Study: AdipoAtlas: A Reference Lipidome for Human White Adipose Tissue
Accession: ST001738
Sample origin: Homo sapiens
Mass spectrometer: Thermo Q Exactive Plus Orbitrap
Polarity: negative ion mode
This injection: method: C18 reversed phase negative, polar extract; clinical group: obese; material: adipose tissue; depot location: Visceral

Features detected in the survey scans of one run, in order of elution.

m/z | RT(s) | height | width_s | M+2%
862.518 | 1137 | 1.8e5 | 11 | 13
520.910 | 1137 | 6.9e4 | 20 | -
1015.712 | 1137 | 6.1e4 | 11 | -
653.547 | 1137 | 4.8e4 | 11 | -
322.904 | 1137 | 4.1e4 | 20 | -
962.678 | 1138 | 6.1e4 | 10 | -
795.573 | 1139 | 8.1e4 | 11 | -
636.557 | 1140 | 9.7e5 | 10 | 10
688.588 | 1140 | 3.2e5 | 15 | -
384.935 | 1140 | 2.2e5 | 22 | -
794.570 | 1140 | 1.6e5 | 11 | -
626.528 | 1140 | 1.4e5 | 10 | -
714.544 | 1140 | 1.1e5 | 12 | -
628.524 | 1140 | 4.4e4 | 8 | -
362.941 | 1141 | 1.2e5 | 23 | -
452.922 | 1142 | 1.3e5 | 21 | -
1059.621 | 1142 | 4.7e4 | 10 | -
991.634 | 1144 | 1.0e5 | 11 | -
669.511 | 1144 | 4.3e4 | 10 | -
800.581 | 1145 | 6.5e4 | 13 | -
923.646 | 1145 | 2.4e5 | 15 | 20
816.612 | 1145 | 2.0e5 | 17 | 13
858.622 | 1145 | 1.5e5 | 15 | 15
722.513 | 1145 | 1.1e5 | 8 | -
940.679 | 1145 | 5.8e4 | 11 | 25
748.528 | 1145 | 4.6e4 | 10 | -
770.570 | 1147 | 7.4e4 | 12 | -
771.574 | 1150 | 4.3e4 | 10 | -
939.602 | 1151 | 1.0e5 | 15 | 21
871.615 | 1152 | 3.1e5 | 15 | 15
968.581 | 1152 | 1.7e5 | 23 | -
874.579 | 1152 | 1.0e5 | 18 | -
902.600 | 1152 | 7.5e4 | 19 | -
776.559 | 1152 | 6.0e4 | 12 | -
822.578 | 1152 | 5.7e4 | 18 | 33
743.604 | 1152 | 4.2e4 | 11 | -
793.599 | 1152 | 4.1e4 | 15 | -
1007.589 | 1152 | 4.1e4 | 12 | -
752.559 | 1153 | 4.8e5 | 11 | 13
609.556 | 1153 | 1.1e5 | 9 | 8
